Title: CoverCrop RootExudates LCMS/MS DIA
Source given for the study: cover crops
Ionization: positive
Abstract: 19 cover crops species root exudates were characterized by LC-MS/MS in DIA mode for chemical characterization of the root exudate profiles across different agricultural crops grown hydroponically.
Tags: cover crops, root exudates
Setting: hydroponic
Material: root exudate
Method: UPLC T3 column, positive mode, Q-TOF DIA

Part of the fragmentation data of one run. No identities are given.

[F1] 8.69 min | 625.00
105.070;14,
135.081;8,
149.024;12,
201.047;9,
207.066;20,
265.108;12,
268.207;10,
279.094;8,
282.222;11,
328.300;9,
343.133;8,
423.200;61,
424.203;13,
425.214;13,
474.251;16,
474.753;8,
496.265;7,
511.252;100,
512.256;26,
584.317;21,
584.819;12,
619.403;11

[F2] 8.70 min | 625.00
105.070;14,
149.024;13,
201.047;8,
207.065;19,
265.108;15,
268.207;10,
279.094;7,
282.222;10,
328.301;9,
365.197;7,
423.200;48,
424.203;10,
425.214;11,
474.252;10,
496.264;16,
496.767;9,
511.252;100,
512.255;26,
584.316;24,
584.818;15,
619.402;12,
621.417;7

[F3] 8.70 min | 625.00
105.071;17,
133.088;9,
149.024;14,
201.048;9,
207.066;21,
265.108;19,
268.206;11,
279.095;9,
282.223;11,
299.219;8,
328.300;10,
423.200;37,
425.216;11,
496.265;33,
496.766;17,
511.252;100,
512.255;25,
584.316;22,
584.818;12,
606.330;12,
619.403;11,
621.418;8

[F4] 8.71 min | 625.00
105.070;17,
133.087;9,
149.024;14,
201.047;10,
207.066;21,
265.108;20,
268.207;13,
282.222;9,
298.347;17,
299.220;11,
328.301;9,
387.271;9,
423.199;24,
425.214;9,
496.265;44,
496.766;20,
511.252;100,
512.255;25,
584.316;14,
606.330;21,
606.831;13,
619.404;12

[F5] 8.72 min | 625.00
105.070;17,
133.087;10,
149.024;13,
201.048;10,
207.066;19,
265.108;17,
268.207;12,
279.095;9,
282.223;10,
298.348;36,
299.220;13,
328.301;9,
387.271;9,
423.200;22,
496.264;36,
496.766;18,
511.252;100,
512.255;25,
518.277;13,
606.329;27,
606.831;17,
619.403;11

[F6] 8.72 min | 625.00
105.070;15,
133.087;9,
149.024;11,
201.047;9,
207.066;17,
265.108;14,
268.206;10,
282.222;9,
298.348;39,
299.219;11,
299.350;8,
328.300;9,
387.271;8,
423.199;26,
496.264;21,
496.766;10,
511.252;100,
512.255;25,
518.278;28,
518.779;14,
606.331;21,
606.831;13

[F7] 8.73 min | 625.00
105.071;15,
133.087;8,
149.024;10,
192.139;13,
207.066;15,
265.108;14,
279.094;8,
282.223;9,
298.347;31,
300.269;8,
328.300;7,
342.315;8,
423.200;30,
496.265;10,
509.236;9,
511.252;100,
512.255;24,
518.277;43,
518.779;22,
519.279;9,
606.329;12,
619.401;8

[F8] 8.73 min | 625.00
105.070;16,
133.087;9,
149.024;11,
164.107;19,
192.139;34,
201.047;9,
207.066;16,
265.108;16,
279.095;9,
282.223;9,
298.347;18,
300.269;8,
328.300;8,
342.317;12,
423.199;34,
509.237;14,
511.252;100,
512.256;24,
518.278;52,
518.779;25,
519.279;11,
619.402;7

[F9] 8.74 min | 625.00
105.071;19,
133.087;11,
149.024;14,
164.107;45,
192.139;77,
201.048;11,
207.066;21,
265.108;20,
279.094;11,
290.212;16,
300.269;11,
304.300;13,
330.205;15,
342.316;17,
423.200;34,
509.237;21,
511.252;100,
512.256;23,
518.277;45,
518.780;26,
540.291;22,
540.793;13

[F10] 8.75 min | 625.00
105.071;19,
149.024;13,
164.108;68,
192.139;100,
193.141;13,
201.047;12,
207.066;22,
265.108;21,
282.223;12,
290.212;23,
304.300;20,
330.205;19,
342.316;20,
423.200;24,
509.237;24,
511.252;74,
512.255;19,
518.277;31,
518.779;15,
540.291;46,
540.792;26,
541.293;12

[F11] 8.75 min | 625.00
105.070;19,
133.088;13,
149.024;15,
164.108;70,
192.139;100,
201.047;12,
207.066;25,
265.109;21,
279.095;14,
290.212;26,
304.301;22,
330.204;22,
342.317;21,
351.179;22,
423.200;18,
509.236;22,
511.252;54,
512.256;13,
518.277;15,
540.291;68,
540.792;36,
541.294;14

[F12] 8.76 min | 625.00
105.070;27,
149.024;23,
164.107;81,
187.112;48,
192.139;99,
201.047;23,
207.066;38,
265.108;35,
279.094;21,
282.223;22,
290.212;28,
304.301;24,
330.205;19,
342.316;27,
351.178;55,
353.138;24,
423.198;23,
509.236;29,
511.252;72,
540.291;100,
540.792;54,
541.294;22

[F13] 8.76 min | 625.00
105.071;28,
149.024;24,
164.108;46,
187.112;100,
192.139;52,
201.047;25,
207.066;41,
265.108;33,
279.094;24,
282.223;23,
315.195;38,
342.316;20,
351.178;63,
353.138;32,
423.199;22,
509.237;20,
511.252;84,
512.255;20,
540.290;61,
540.793;38,
562.304;39,
562.805;26

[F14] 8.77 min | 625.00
105.070;17,
149.024;17,
187.112;100,
188.115;16,
192.139;13,
201.047;16,
207.066;28,
265.107;20,
279.094;15,
282.222;18,
315.196;42,
337.115;14,
343.132;16,
351.178;44,
353.138;23,
423.199;16,
509.237;13,
511.252;65,
512.255;16,
540.291;24,
562.304;48,
562.805;26

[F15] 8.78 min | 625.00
105.070;14,
149.024;13,
187.112;100,
188.115;15,
201.047;15,
207.066;25,
265.108;19,
279.094;13,
282.223;16,
315.196;41,
337.115;15,
343.132;20,
351.179;31,
353.138;17,
357.168;11,
423.199;14,
509.237;16,
511.253;61,
512.255;15,
562.304;51,
562.806;30,
563.307;12

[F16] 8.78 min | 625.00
105.070;18,
149.023;17,
187.112;100,
188.114;15,
201.047;19,
207.066;32,
265.108;23,
279.095;17,
282.223;17,
315.196;41,
337.115;20,
343.132;23,
351.179;25,
353.139;15,
413.124;14,
423.200;18,
509.237;27,
511.252;64,
512.255;15,
562.304;57,
562.805;34,
584.316;23

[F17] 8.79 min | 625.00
105.071;25,
149.024;24,
165.070;22,
187.112;100,
201.048;25,
207.066;42,
265.108;33,
279.094;25,
282.223;24,
315.196;39,
337.116;34,
343.133;37,
343.244;31,
351.179;22,
413.124;20,
423.200;27,
509.236;47,
511.252;72,
562.304;60,
562.806;34,
584.317;71,
584.818;44

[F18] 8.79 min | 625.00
105.070;23,
133.088;20,
149.024;23,
165.071;26,
187.112;41,
201.047;24,
207.066;40,
265.108;32,
279.094;25,
282.221;18,
315.196;18,
337.115;28,
343.132;32,
343.245;54,
413.123;17,
423.200;22,
509.237;49,
511.251;50,
562.304;28,
584.317;100,
584.819;55,
585.319;23

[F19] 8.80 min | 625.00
105.071;22,
149.024;25,
165.070;29,
201.047;26,
207.066;40,
265.108;31,
268.206;18,
279.094;23,
282.222;21,
300.269;20,
328.301;19,
337.115;29,
342.316;20,
343.132;29,
343.245;74,
423.200;21,
509.237;51,
511.252;60,
584.317;100,
584.818;57,
585.319;23,
606.330;31

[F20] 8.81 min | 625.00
105.070;25,
149.024;28,
165.071;32,
201.047;28,
207.066;47,
265.108;38,
268.206;24,
279.095;27,
282.222;25,
337.115;31,
341.194;26,
342.315;24,
343.133;31,
343.246;93,
351.179;36,
509.237;58,
511.252;100,
512.256;26,
584.317;88,
584.818;51,
606.329;78,
606.831;45

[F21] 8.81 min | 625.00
149.023;19,
201.047;19,
207.066;32,
265.108;23,
268.206;18,
279.095;22,
282.222;16,
304.300;19,
337.116;17,
341.194;17,
342.315;16,
343.246;45,
351.179;39,
357.167;16,
509.236;41,
511.252;100,
512.255;25,
584.316;28,
584.818;17,
606.329;76,
606.831;45,
607.331;18

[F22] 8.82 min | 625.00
105.070;11,
128.062;15,
143.086;13,
149.024;13,
201.047;14,
207.066;23,
265.108;18,
268.206;17,
279.094;14,
282.223;11,
304.300;12,
327.158;25,
342.316;16,
343.246;22,
351.179;38,
357.168;15,
509.237;32,
511.252;100,
512.256;23,
606.331;53,
606.832;32,
607.333;14

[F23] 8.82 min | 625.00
128.063;21,
143.086;19,
149.024;11,
165.071;11,
195.118;12,
201.047;10,
207.066;17,
213.128;15,
265.108;14,
268.207;18,
279.094;10,
282.222;9,
327.157;42,
342.316;14,
343.245;9,
351.179;32,
357.168;12,
509.237;27,
511.252;100,
512.255;23,
606.330;28,
606.832;17

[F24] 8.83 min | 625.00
127.055;11,
128.062;27,
143.085;25,
149.024;9,
165.070;14,
185.132;13,
195.117;16,
201.047;9,
207.066;15,
213.128;20,
265.107;11,
268.206;16,
327.157;59,
328.161;11,
340.300;9,
342.315;11,
351.179;22,
423.200;9,
509.236;20,
511.251;100,
512.255;26,
606.329;14

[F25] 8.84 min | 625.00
127.054;12,
128.062;33,
129.069;8,
143.086;29,
149.024;8,
165.070;15,
185.131;14,
195.117;20,
201.047;9,
207.066;12,
213.128;22,
265.108;11,
268.207;16,
327.157;67,
328.161;14,
340.301;8,
342.316;9,
351.179;13,
423.199;9,
509.236;16,
511.252;100,
512.255;25

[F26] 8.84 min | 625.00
115.055;8,
119.086;8,
127.054;13,
128.062;34,
143.086;32,
149.024;9,
165.070;16,
185.132;14,
195.117;22,
201.047;9,
207.066;14,
213.128;23,
256.206;9,
265.108;12,
268.207;17,
327.157;73,
328.161;14,
351.180;9,
423.200;9,
509.237;13,
511.252;100,
512.255;23

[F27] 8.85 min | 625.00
127.055;13,
128.062;35,
143.086;30,
149.024;11,
165.070;17,
185.131;15,
195.118;21,
201.047;10,
207.066;16,
213.128;22,
256.207;11,
265.108;14,
268.206;16,
270.222;10,
279.094;10,
327.158;75,
328.161;13,
387.270;14,
423.200;10,
509.238;12,
511.252;100,
512.256;24

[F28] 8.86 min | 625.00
127.055;11,
128.062;30,
143.085;24,
149.024;12,
165.070;15,
185.131;12,
195.117;16,
201.047;12,
207.066;19,
213.128;20,
261.186;22,
265.108;17,
268.207;14,
270.221;12,
279.095;12,
327.157;63,
328.160;12,
387.271;32,
403.246;22,
509.238;13,
511.252;100,
512.255;24

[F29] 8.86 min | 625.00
127.055;10,
128.062;26,
143.086;17,
149.024;12,
165.070;11,
195.117;10,
201.047;11,
207.066;17,
213.128;14,
261.186;38,
265.108;16,
268.206;10,
270.221;11,
279.094;11,
327.157;59,
328.161;11,
387.272;49,
388.276;10,
403.246;37,
509.237;13,
511.252;100,
512.255;25

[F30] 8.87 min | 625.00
127.055;10,
128.062;25,
143.086;12,
149.024;10,
201.047;9,
207.066;15,
254.191;8,
261.185;38,
265.108;14,
270.222;9,
279.094;9,
327.157;66,
328.160;12,
351.180;9,
387.272;51,
388.275;10,
403.246;35,
404.250;8,
437.215;12,
509.237;11,
511.252;100,
512.255;26

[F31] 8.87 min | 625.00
115.055;9,
127.054;11,
128.062;31,
143.086;12,
149.024;9,
201.047;7,
207.066;12,
226.097;7,
254.191;8,
261.185;28,
265.107;12,
279.095;8,
327.157;84,
328.161;16,
351.179;11,
387.272;41,
388.276;8,
403.246;25,
437.216;19,
509.237;11,
511.252;100,
512.255;25

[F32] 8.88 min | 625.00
115.055;11,
127.055;13,
128.062;38,
129.067;8,
143.086;14,
149.024;7,
165.070;7,
207.066;11,
226.097;9,
254.191;9,
261.185;15,
265.107;11,
327.157;100,
328.161;19,
333.148;7,
351.179;14,
387.272;27,
403.246;14,
437.216;23,
509.236;10,
511.252;90,
512.255;23

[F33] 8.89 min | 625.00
115.055;12,
127.055;14,
128.062;39,
129.068;8,
141.070;7,
143.086;13,
165.071;9,
207.066;9,
226.096;7,
254.191;6,
261.186;6,
265.108;8,
327.157;100,
328.161;19,
333.148;9,
342.316;6,
351.179;15,
387.272;13,
437.216;25,
509.237;7,
511.252;68,
512.256;16

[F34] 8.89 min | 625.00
115.055;14,
127.055;14,
128.062;38,
129.069;10,
141.071;8,
143.086;14,
155.087;9,
165.071;13,
199.113;8,
201.047;6,
207.066;9,
226.097;7,
265.108;8,
283.264;28,
327.158;100,
328.161;19,
333.148;10,
351.180;14,
387.272;7,
437.216;28,
511.252;53,
512.256;13

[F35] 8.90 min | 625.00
115.055;16,
127.054;15,
128.062;38,
129.069;12,
143.086;15,
155.086;13,
165.071;19,
166.077;9,
181.102;10,
199.112;15,
207.067;10,
265.108;9,
283.264;98,
284.267;19,
327.157;100,
328.161;19,
333.147;10,
351.180;13,
402.359;22,
437.216;30,
511.253;56,
512.256;14

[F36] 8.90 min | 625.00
115.055;7,
127.055;7,
128.063;17,
129.069;7,
143.086;7,
155.086;9,
165.071;11,
166.077;6,
181.102;5,
199.113;9,
207.066;6,
283.264;100,
284.267;20,
327.158;47,
328.162;9,
351.180;5,
367.153;6,
402.359;23,
403.362;6,
437.216;14,
511.253;33,
512.256;8

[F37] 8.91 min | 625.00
115.054;5,
127.054;4,
128.063;11,
129.069;5,
143.085;4,
155.086;6,
165.072;9,
166.077;4,
181.102;4,
199.113;7,
207.066;6,
283.264;100,
284.267;20,
327.157;29,
328.161;5,
367.153;6,
402.358;23,
403.362;6,
431.297;8,
437.216;10,
511.252;30,
512.255;7

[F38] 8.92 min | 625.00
128.062;8,
129.070;5,
155.086;6,
165.071;7,
199.113;6,
201.047;5,
207.066;7,
265.109;5,
268.207;6,
270.223;6,
279.095;5,
283.264;100,
284.267;19,
327.158;22,
351.180;5,
367.153;8,
402.358;24,
403.362;6,
431.298;18,
437.217;9,
511.252;40,
512.255;10

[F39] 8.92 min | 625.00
128.062;11,
135.081;7,
149.024;7,
165.071;7,
201.047;9,
207.066;12,
265.108;9,
268.207;12,
270.222;11,
279.094;9,
283.264;100,
284.267;19,
300.270;7,
327.157;20,
351.180;9,
367.153;12,
402.358;24,
431.298;43,
432.302;9,
437.216;13,
511.252;69,
512.256;16

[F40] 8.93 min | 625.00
128.063;16,
149.024;13,
201.048;14,
207.066;18,
265.108;14,
268.207;20,
270.222;18,
270.316;11,
279.094;14,
283.264;72,
284.267;12,
327.158;16,
340.300;12,
342.316;12,
351.179;15,
367.154;15,
402.358;18,
431.298;71,
432.302;16,
437.216;17,
511.252;100,
512.256;24

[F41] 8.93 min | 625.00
128.063;23,
149.025;14,
201.047;18,
207.066;21,
265.108;14,
268.207;24,
270.222;21,
270.316;15,
279.094;15,
283.264;33,
300.269;14,
340.300;15,
342.317;13,
351.179;14,
367.154;13,
376.174;16,
431.298;63,
432.302;15,
437.216;18,
511.252;100,
512.257;25,
597.290;14

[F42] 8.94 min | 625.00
128.062;26,
143.086;12,
149.024;15,
201.047;20,
207.066;23,
265.109;16,
268.207;27,
270.222;22,
270.317;14,
279.094;20,
283.264;15,
300.269;15,
340.300;14,
342.316;14,
376.174;26,
431.298;43,
437.216;22,
439.232;14,
487.335;12,
511.253;100,
512.256;25,
597.290;22

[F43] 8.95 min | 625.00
128.062;25,
143.086;13,
149.024;16,
201.047;21,
207.066;25,
265.108;17,
268.207;27,
270.223;22,
270.315;11,
279.094;22,
282.222;13,
284.238;12,
300.269;17,
342.316;14,
376.174;30,
431.297;26,
437.215;27,
439.231;20,
511.253;100,
512.256;24,
597.290;30,
617.331;12

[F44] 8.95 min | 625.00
128.062;24,
149.024;19,
201.047;24,
207.066;27,
265.108;19,
268.207;26,
270.222;18,
279.094;23,
282.222;14,
284.238;18,
300.269;17,
302.119;13,
342.316;14,
376.174;24,
431.297;16,
437.216;30,
439.232;46,
475.323;19,
477.219;15,
511.252;100,
512.256;25,
597.290;32

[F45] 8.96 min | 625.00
128.062;15,
149.024;15,
201.047;19,
207.066;23,
265.108;15,
268.207;20,
270.221;13,
279.094;19,
284.238;18,
300.269;14,
302.118;15,
327.158;11,
342.316;12,
437.216;24,
439.231;100,
440.235;23,
475.324;34,
477.218;15,
511.252;76,
512.256;19,
597.290;35,
617.331;11

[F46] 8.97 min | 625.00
91.055;16,
128.062;9,
201.047;10,
207.066;12,
233.155;8,
240.269;17,
268.208;10,
279.095;9,
284.238;9,
302.119;7,
327.158;12,
332.332;41,
333.335;10,
437.216;12,
439.231;100,
440.235;22,
475.324;29,
476.328;8,
477.218;8,
511.252;29,
512.256;8,
597.289;20

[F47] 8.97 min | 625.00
91.055;32,
128.063;8,
201.047;5,
207.066;6,
210.087;4,
233.155;7,
240.269;41,
241.272;7,
268.206;5,
279.095;6,
293.176;5,
327.157;14,
332.332;100,
333.336;24,
343.225;6,
437.216;5,
439.231;84,
440.235;19,
475.324;23,
476.328;5,
511.253;13,
597.289;12

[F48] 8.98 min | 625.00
91.055;39,
128.062;7,
143.086;3,
201.047;3,
207.066;4,
233.155;4,
240.269;54,
241.272;10,
279.095;3,
284.332;5,
327.157;14,
328.161;3,
332.333;100,
333.335;33,
334.339;3,
343.225;10,
439.230;55,
440.234;12,
475.324;12,
476.327;3,
511.252;5,
597.289;7

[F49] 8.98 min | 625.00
91.055;45,
92.058;3,
127.055;3,
128.063;8,
143.086;3,
207.066;3,
233.156;4,
240.270;65,
241.273;11,
284.332;17,
285.336;3,
327.157;16,
332.333;100,
333.335;38,
334.339;4,
343.225;18,
344.229;4,
439.231;43,
440.235;9,
475.325;8,
511.251;3,
597.290;5

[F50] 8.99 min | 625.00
91.055;44,
92.058;3,
127.055;4,
128.062;11,
129.069;3,
143.086;4,
240.269;61,
241.273;11,
284.332;41,
285.336;8,
327.157;19,
328.161;4,
332.333;100,
333.335;36,
334.338;4,
343.225;33,
344.229;7,
439.231;37,
440.235;8,
475.324;5,
511.252;4,
597.289;4

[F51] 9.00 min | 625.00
91.055;40,
115.055;5,
127.054;5,
128.062;16,
129.068;5,
141.070;6,
143.086;7,
157.101;5,
240.269;52,
241.273;9,
284.332;75,
285.335;16,
327.157;30,
328.161;5,
332.333;100,
333.335;31,
343.225;56,
344.229;12,
403.245;6,
439.231;37,
440.234;8,
597.289;5

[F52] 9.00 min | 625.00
91.055;33,
105.071;9,
115.055;12,
127.055;9,
128.062;29,
129.069;11,
141.070;15,
142.077;10,
143.085;15,
157.101;14,
185.133;9,
213.128;11,
240.269;35,
284.332;100,
285.335;20,
327.157;52,
328.161;10,
332.332;84,
333.335;21,
343.225;79,
344.228;16,
439.231;37

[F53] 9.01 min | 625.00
91.055;32,
105.070;16,
115.055;23,
127.055;17,
128.062;55,
129.069;20,
141.070;31,
142.078;21,
143.085;27,
157.101;26,
185.133;19,
213.128;23,
240.269;20,
284.332;100,
285.335;21,
327.158;90,
328.161;19,
332.332;48,
343.225;82,
344.228;16,
439.231;38,
519.351;15

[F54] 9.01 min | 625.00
91.055;26,
105.070;18,
115.055;28,
127.055;20,
128.062;64,
129.069;23,
141.070;39,
142.077;25,
143.086;32,
157.101;29,
165.070;16,
171.081;11,
185.133;21,
213.128;26,
284.332;60,
285.335;12,
327.158;100,
328.161;21,
332.332;19,
343.225;47,
439.231;32,
519.351;18

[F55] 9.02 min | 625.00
91.055;21,
105.070;16,
115.055;26,
127.054;19,
128.062;66,
129.069;22,
141.070;36,
142.077;24,
143.085;30,
157.101;27,
165.070;15,
171.081;11,
185.133;20,
213.128;24,
284.332;33,
296.295;10,
327.157;100,
328.161;21,
343.225;22,
420.200;11,
439.230;28,
519.350;16

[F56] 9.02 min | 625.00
91.055;17,
105.070;14,
115.055;23,
127.055;18,
128.062;58,
129.069;18,
141.070;30,
142.078;20,
143.086;27,
157.102;24,
165.071;11,
171.081;9,
185.133;18,
213.128;22,
284.332;20,
296.296;20,
327.158;100,
328.161;21,
343.225;9,
420.200;16,
439.231;26,
519.351;12

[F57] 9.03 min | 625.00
91.054;14,
98.985;15,
105.070;11,
115.055;19,
127.054;16,
128.062;51,
129.069;16,
141.070;23,
142.077;15,
143.086;24,
157.102;20,
165.070;9,
185.133;14,
213.128;18,
284.332;13,
289.155;10,
296.296;38,
327.158;100,
328.161;21,
420.200;19,
439.231;28,
519.351;9

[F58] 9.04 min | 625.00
91.055;12,
98.985;28,
115.055;15,
127.055;14,
128.062;46,
129.069;14,
141.070;18,
142.077;12,
143.085;23,
157.102;17,
185.133;12,
213.128;15,
284.332;11,
289.155;14,
296.296;77,
297.299;16,
327.157;100,
328.160;19,
343.225;11,
367.153;18,
420.200;21,
439.231;34

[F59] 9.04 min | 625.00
80.974;8,
98.985;26,
115.055;8,
128.063;23,
141.070;8,
143.085;13,
157.101;8,
279.094;8,
283.264;8,
289.155;12,
296.296;100,
297.299;20,
327.158;53,
328.161;10,
343.225;23,
361.136;9,
367.153;19,
420.201;11,
439.231;29,
479.352;10,
501.334;11,
563.376;11

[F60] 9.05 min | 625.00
98.985;17,
117.092;6,
128.063;11,
143.086;6,
201.047;7,
207.066;7,
279.094;6,
283.264;5,
289.155;7,
296.296;100,
297.299;20,
327.157;21,
343.225;46,
344.229;10,
361.137;9,
367.153;18,
437.216;6,
439.231;21,
479.353;13,
501.334;12,
563.377;13,
605.387;6

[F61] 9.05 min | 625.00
98.985;10,
117.091;5,
128.063;6,
175.134;5,
201.047;8,
207.066;8,
265.108;5,
279.094;7,
296.296;100,
297.299;20,
327.157;10,
343.225;92,
344.229;19,
361.136;11,
367.153;20,
437.216;6,
439.231;22,
440.236;5,
479.352;14,
501.333;15,
563.376;18,
605.388;9

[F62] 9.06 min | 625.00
98.985;4,
107.086;4,
117.091;4,
149.133;5,
201.047;6,
207.066;5,
271.204;5,
279.094;5,
296.296;53,
297.299;11,
327.157;4,
343.225;100,
344.228;21,
361.136;8,
367.153;15,
437.215;5,
439.231;19,
440.235;4,
479.352;8,
501.333;7,
563.376;11,
605.388;9

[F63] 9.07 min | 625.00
107.086;3,
149.133;5,
201.047;5,
207.066;5,
265.107;3,
271.205;6,
279.094;5,
296.296;25,
297.299;5,
343.225;100,
343.413;3,
344.229;21,
361.137;6,
367.153;13,
392.318;4,
437.216;4,
439.231;17,
440.234;4,
479.352;3,
501.333;3,
563.376;6,
605.388;10
